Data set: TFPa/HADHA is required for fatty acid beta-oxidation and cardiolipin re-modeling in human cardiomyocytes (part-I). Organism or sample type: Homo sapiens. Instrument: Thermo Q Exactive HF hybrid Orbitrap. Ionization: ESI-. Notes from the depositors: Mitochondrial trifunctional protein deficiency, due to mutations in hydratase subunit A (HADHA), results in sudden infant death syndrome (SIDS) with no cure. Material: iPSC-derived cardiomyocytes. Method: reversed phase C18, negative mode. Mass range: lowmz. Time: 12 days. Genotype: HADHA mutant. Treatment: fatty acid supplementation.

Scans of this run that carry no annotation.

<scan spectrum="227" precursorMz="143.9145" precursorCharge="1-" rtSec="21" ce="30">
<mz_array>72.9059 99.9246 143.9148</mz_array>
<intensity_array>3 100 10</intensity_array>
</scan>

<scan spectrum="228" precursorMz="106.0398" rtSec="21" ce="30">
<mz_array>79.0288 106.0399</mz_array>
<intensity_array>4 100</intensity_array>
</scan>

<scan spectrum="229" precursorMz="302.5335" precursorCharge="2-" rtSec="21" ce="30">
<mz_array>78.9577 96.9684 111.0188 158.9245 176.9352 218.3275 244.0024 262.0126 272.9570 280.0228 282.0386 300.0487 341.9778 359.9878 362.0055 380.0154 494.0475 563.0694 564.0742</mz_array>
<intensity_array>48 19 100 31 15 4 4 7 15 4 45 16 8 3 8 8 24 37 4</intensity_array>
</scan>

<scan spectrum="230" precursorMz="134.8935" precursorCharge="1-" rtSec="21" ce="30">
<mz_array>99.9245 134.8935</mz_array>
<intensity_array>2 100</intensity_array>
</scan>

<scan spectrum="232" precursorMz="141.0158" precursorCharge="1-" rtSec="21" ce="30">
<mz_array>83.0526 94.9871 96.9589 114.0086 126.9206 134.0470 141.0195</mz_array>
<intensity_array>17 21 25 26 18 16 100</intensity_array>
</scan>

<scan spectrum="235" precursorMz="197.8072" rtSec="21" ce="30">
<mz_array>160.8412 162.8382 197.8074</mz_array>
<intensity_array>37 100 89</intensity_array>
</scan>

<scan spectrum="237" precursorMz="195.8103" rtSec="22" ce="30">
<mz_array>158.8456 160.8412 195.8104</mz_array>
<intensity_array>2 100 92</intensity_array>
</scan>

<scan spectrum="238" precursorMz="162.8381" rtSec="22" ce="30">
<mz_array>162.8049 162.8383 162.8810 163.1125</mz_array>
<intensity_array>1 100 1 1</intensity_array>
</scan>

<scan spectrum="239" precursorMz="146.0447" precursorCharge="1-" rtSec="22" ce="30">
<mz_array>102.0548 114.1110 128.0341 146.0450</mz_array>
<intensity_array>100 2 48 28</intensity_array>
</scan>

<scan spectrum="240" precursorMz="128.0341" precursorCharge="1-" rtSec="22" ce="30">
<mz_array>73.3725 82.0286 123.5777 128.0342</mz_array>
<intensity_array>1 2 1 100</intensity_array>
</scan>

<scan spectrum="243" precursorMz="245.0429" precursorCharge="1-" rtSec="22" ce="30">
<mz_array>78.9578 96.9684 152.9949 171.0056 245.0431</mz_array>
<intensity_array>22 2 78 33 100</intensity_array>
</scan>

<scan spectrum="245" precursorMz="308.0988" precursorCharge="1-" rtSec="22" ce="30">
<mz_array>87.0075 98.0600 100.0391 101.0233 119.0341 170.0452 308.1004</mz_array>
<intensity_array>100 8 2 2 4 20 6</intensity_array>
</scan>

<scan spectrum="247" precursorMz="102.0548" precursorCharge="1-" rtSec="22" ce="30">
<mz_array>78.7015 82.7658 102.0548</mz_array>
<intensity_array>3 3 100</intensity_array>
</scan>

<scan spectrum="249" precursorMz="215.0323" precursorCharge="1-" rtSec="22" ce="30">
<mz_array>70.9287 71.0124 89.0230 215.0327</mz_array>
<intensity_array>10 14 45 100</intensity_array>
</scan>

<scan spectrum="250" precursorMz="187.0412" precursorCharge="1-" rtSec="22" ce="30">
<mz_array>71.0126 97.0647 115.0196 125.0961 187.0412</mz_array>
<intensity_array>2 1 32 17 100</intensity_array>
</scan>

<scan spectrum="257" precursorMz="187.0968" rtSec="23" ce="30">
<mz_array>71.0125 95.9509 97.0645 107.0488 115.0196 125.0960 187.0965</mz_array>
<intensity_array>5 4 5 3 86 100 67</intensity_array>
</scan>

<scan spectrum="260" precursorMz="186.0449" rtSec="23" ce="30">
<mz_array>71.0125 114.0233 125.0961 186.0449</mz_array>
<intensity_array>1 25 6 100</intensity_array>
</scan>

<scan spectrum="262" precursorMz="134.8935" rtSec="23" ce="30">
<mz_array>75.0075 92.0242 99.9246 134.8936</mz_array>
<intensity_array>3 9 2 100</intensity_array>
</scan>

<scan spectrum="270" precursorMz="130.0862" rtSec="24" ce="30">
<mz_array>88.0389 128.0339 130.0862</mz_array>
<intensity_array>6 11 100</intensity_array>
</scan>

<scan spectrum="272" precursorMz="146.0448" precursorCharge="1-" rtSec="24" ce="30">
<mz_array>102.0548 103.0064 128.0341 146.0443</mz_array>
<intensity_array>100 4 45 25</intensity_array>
</scan>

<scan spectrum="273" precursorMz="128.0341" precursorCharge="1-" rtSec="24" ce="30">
<mz_array>82.0284 84.0441 84.9253 128.0342</mz_array>
<intensity_array>3 2 2 100</intensity_array>
</scan>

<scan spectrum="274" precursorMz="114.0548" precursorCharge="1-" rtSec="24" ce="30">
<mz_array>71.0125 86.0236 114.0549</mz_array>
<intensity_array>2 1 100</intensity_array>
</scan>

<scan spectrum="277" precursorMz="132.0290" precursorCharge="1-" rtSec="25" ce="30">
<mz_array>71.2719 71.2766 88.0391 96.2310 110.8577</mz_array>
<intensity_array>42 47 100 43 40</intensity_array>
</scan>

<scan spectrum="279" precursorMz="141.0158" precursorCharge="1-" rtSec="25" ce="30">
<mz_array>79.3083 86.3910 96.2353 97.5413 97.7968 103.5420</mz_array>
<intensity_array>100 89 74 97 73 72</intensity_array>
</scan>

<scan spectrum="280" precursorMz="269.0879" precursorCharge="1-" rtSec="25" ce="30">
<mz_array>85.0933 89.0231 92.1130 116.0705 130.0863 220.7449</mz_array>
<intensity_array>4 100 3 4 5 5</intensity_array>
</scan>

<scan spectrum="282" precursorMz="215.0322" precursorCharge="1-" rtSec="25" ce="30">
<mz_array>149.1155 197.1184</mz_array>
<intensity_array>100 83</intensity_array>
</scan>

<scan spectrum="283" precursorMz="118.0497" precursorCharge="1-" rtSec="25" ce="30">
<mz_array>72.0077 74.0234 89.8992 91.0818 118.0500</mz_array>
<intensity_array>41 100 4 5 25</intensity_array>
</scan>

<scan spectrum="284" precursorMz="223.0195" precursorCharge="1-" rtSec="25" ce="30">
<mz_array>141.0158 213.3437</mz_array>
<intensity_array>100 3</intensity_array>
</scan>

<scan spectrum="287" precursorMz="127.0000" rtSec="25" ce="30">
<mz_array>74.1988 77.9536 81.0706</mz_array>
<intensity_array>92 82 100</intensity_array>
</scan>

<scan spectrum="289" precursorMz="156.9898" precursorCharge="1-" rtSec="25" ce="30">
<mz_array>89.0231 117.6148</mz_array>
<intensity_array>100 7</intensity_array>
</scan>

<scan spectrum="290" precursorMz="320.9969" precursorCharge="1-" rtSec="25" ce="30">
<mz_array>141.0158</mz_array>
<intensity_array>100</intensity_array>
</scan>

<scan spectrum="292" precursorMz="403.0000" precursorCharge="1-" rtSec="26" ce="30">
<mz_array>141.0159 212.8749 223.0192</mz_array>
<intensity_array>100 4 4</intensity_array>
</scan>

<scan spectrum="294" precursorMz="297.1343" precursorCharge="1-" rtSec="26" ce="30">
<mz_array>71.0125 73.0282 85.0282 89.0232 97.0282 101.0232 103.0387 113.0233 115.0388 127.0387 131.0338 145.0493 161.0444 163.0603 297.1343</mz_array>
<intensity_array>30 26 23 5 11 65 4 9 7 2 7 2 4 100 34</intensity_array>
</scan>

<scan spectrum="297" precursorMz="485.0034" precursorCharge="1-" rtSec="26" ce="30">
<mz_array>141.0159 223.0197 305.0234</mz_array>
<intensity_array>100 10 5</intensity_array>
</scan>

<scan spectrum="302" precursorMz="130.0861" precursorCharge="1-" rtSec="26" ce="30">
<mz_array>100.6880 112.3096 113.7399 130.0862</mz_array>
<intensity_array>1 1 1 100</intensity_array>
</scan>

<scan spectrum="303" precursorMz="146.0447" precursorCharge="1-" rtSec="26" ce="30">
<mz_array>102.0548 128.0341 146.0450</mz_array>
<intensity_array>100 47 24</intensity_array>
</scan>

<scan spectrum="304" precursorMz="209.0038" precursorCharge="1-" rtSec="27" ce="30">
<mz_array>127.0001 141.0158</mz_array>
<intensity_array>100 22</intensity_array>
</scan>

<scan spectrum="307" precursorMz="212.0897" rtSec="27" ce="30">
<mz_array>92.0494 130.0862 136.0426 141.0004 146.0965 148.1121 156.0113</mz_array>
<intensity_array>24 67 22 27 47 100 20</intensity_array>
</scan>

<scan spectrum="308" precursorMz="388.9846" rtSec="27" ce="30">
<mz_array>127.0001 141.0159 142.0195 143.0203 209.0046 223.0194</mz_array>
<intensity_array>100 100 4 15 6 4</intensity_array>
</scan>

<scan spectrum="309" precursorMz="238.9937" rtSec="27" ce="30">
<mz_array>87.0074 89.0233 141.0158 161.0445 179.0553 219.8575</mz_array>
<intensity_array>6 3 100 10 74 3</intensity_array>
</scan>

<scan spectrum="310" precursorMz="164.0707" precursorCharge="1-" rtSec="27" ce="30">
<mz_array>72.0078 91.0541 122.0349 147.0441 164.0708</mz_array>
<intensity_array>21 2 12 100 72</intensity_array>
</scan>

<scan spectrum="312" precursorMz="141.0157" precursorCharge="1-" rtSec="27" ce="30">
<mz_array>73.0250 87.1061 88.0770 88.0829 88.8916 102.8627 103.1434 117.1166 119.9203 123.0017 127.0298 130.0780 130.8892</mz_array>
<intensity_array>82 92 78 77 94 87 94 74 72 95 100 71 81</intensity_array>
</scan>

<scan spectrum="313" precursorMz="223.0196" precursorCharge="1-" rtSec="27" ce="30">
<mz_array>141.0158</mz_array>
<intensity_array>100</intensity_array>
</scan>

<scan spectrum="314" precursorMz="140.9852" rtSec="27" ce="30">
<mz_array>79.1131 81.4278 87.0372 89.3645 122.4299</mz_array>
<intensity_array>76 85 87 89 100</intensity_array>
</scan>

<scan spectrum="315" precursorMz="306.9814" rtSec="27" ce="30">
<mz_array>127.0001 141.0158 142.0192 143.0202 225.0642</mz_array>
<intensity_array>100 79 5 23 5</intensity_array>
</scan>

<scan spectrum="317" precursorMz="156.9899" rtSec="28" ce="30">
<mz_array>89.0234 98.9377 113.9254</mz_array>
<intensity_array>100 20 18</intensity_array>
</scan>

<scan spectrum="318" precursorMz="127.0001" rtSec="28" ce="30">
<mz_array>71.1046 74.9649 104.9084 106.0578 119.1069 125.0094</mz_array>
<intensity_array>100 81 96 86 85 85</intensity_array>
</scan>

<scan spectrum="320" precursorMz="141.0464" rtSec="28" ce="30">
<mz_array>70.0787 71.0439 72.0018 79.0963 84.9333 87.1137 90.8868 93.9009 101.1048 116.1184 116.9366 118.0312 118.9796 129.0217 134.0724 136.9924</mz_array>
<intensity_array>84 82 78 99 92 80 76 97 72 74 100 77 70 85 93 85</intensity_array>
</scan>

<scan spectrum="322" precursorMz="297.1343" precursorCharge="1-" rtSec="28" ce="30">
<mz_array>71.0125 73.0282 85.0282 89.0231 97.0283 101.0232 103.0388 113.0231 115.0388 131.0339 133.0645 145.0492 161.0444 163.0603 297.1345</mz_array>
<intensity_array>31 26 26 5 10 70 3 11 7 8 3 3 5 100 33</intensity_array>
</scan>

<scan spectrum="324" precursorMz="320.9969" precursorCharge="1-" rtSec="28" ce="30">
<mz_array>141.0158 213.9190</mz_array>
<intensity_array>100 2</intensity_array>
</scan>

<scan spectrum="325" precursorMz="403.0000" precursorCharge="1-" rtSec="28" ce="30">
<mz_array>141.0158 223.0195</mz_array>
<intensity_array>100 4</intensity_array>
</scan>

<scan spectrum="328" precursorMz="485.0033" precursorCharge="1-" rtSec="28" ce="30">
<mz_array>141.0159 223.0199 305.0237</mz_array>
<intensity_array>100 12 6</intensity_array>
</scan>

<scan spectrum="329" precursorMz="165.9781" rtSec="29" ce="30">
<mz_array>134.0059 138.0551 165.9781</mz_array>
<intensity_array>6 1 100</intensity_array>
</scan>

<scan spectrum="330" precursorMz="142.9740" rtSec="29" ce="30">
<mz_array>73.9924 76.0625 116.0246</mz_array>
<intensity_array>70 73 100</intensity_array>
</scan>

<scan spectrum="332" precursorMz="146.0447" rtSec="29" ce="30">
<mz_array>94.9143 102.0548 128.0340 146.0450</mz_array>
<intensity_array>2 100 51 26</intensity_array>
</scan>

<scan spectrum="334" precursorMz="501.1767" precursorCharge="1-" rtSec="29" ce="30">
<mz_array>72.9856 141.0157 161.0244 166.1522 223.0198 304.2471</mz_array>
<intensity_array>12 100 14 12 13 11</intensity_array>
</scan>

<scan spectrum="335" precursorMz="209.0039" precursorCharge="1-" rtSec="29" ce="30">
<mz_array>127.0001 141.0159</mz_array>
<intensity_array>100 22</intensity_array>
</scan>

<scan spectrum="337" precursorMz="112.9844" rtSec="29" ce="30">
<mz_array>72.6629 102.9231 103.1720</mz_array>
<intensity_array>92 100 77</intensity_array>
</scan>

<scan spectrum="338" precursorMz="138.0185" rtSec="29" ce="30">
<mz_array>101.2622 108.0204 138.0186</mz_array>
<intensity_array>1 39 100</intensity_array>
</scan>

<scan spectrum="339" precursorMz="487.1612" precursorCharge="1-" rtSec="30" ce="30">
<mz_array>100.0414 112.8426 126.9999 141.0160 203.8483 213.1847 213.2104 231.8474</mz_array>
<intensity_array>16 17 23 79 15 72 100 15</intensity_array>
</scan>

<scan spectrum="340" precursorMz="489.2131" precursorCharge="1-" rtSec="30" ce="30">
<mz_array>86.0857 93.2213 177.1003 398.7635</mz_array>
<intensity_array>79 88 100 95</intensity_array>
</scan>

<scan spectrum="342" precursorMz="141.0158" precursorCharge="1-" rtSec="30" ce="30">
<mz_array>71.7075 71.9873 94.8009 97.2053 135.3744</mz_array>
<intensity_array>85 100 91 96 96</intensity_array>
</scan>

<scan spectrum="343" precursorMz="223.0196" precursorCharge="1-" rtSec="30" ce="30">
<mz_array>141.0158</mz_array>
<intensity_array>100</intensity_array>
</scan>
